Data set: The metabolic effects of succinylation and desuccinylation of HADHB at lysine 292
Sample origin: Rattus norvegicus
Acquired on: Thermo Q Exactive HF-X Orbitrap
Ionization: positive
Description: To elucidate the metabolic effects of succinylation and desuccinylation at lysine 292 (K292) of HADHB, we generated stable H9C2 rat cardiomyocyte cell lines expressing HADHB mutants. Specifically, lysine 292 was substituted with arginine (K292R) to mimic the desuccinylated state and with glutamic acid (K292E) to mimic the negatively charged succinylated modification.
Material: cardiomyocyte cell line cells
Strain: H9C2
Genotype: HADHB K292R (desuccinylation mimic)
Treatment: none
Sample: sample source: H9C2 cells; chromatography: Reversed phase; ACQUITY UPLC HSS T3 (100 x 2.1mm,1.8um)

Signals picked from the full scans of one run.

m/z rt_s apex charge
549.399 204 5.0e5 -
438.137 205 2.5e6 -
341.699 205 1.2e6 -
492.462 205 8.6e5 -
258.115 205 7.4e5 -
174.113 205 7.1e5 -
167.999 205 5.0e5 -
390.535 206 5.9e6 3
514.284 206 1.4e6 3
671.843 206 1.3e6 -
609.848 206 1.2e6 -
147.031 206 1.0e6 -
142.086 206 7.9e5 -
563.805 206 7.9e5 -
585.296 206 7.2e5 -
307.510 206 7.0e5 -
144.081 206 6.2e5 -
151.076 206 5.7e5 -
237.169 206 5.3e5 -
104.031 207 1.0e6 -
437.240 207 9.4e5 -
477.267 207 8.0e5 -
151.032 207 7.8e5 -
525.285 207 7.7e5 -
83.050 207 7.6e5 -
120.026 207 7.3e5 -
259.151 207 6.3e5 -
111.092 207 6.1e5 -
407.202 207 5.4e6 2
199.094 207 2.3e6 -
680.859 207 8.3e5 -
112.076 207 8.0e5 -
123.045 207 6.9e5 -
114.017 207 6.6e5 -
395.473 208 4.7e6 -
500.277 208 1.6e6 3
643.312 208 1.5e6 -
838.074 208 1.0e6 -
94.546 208 1.0e6 -
199.133 208 8.5e5 -
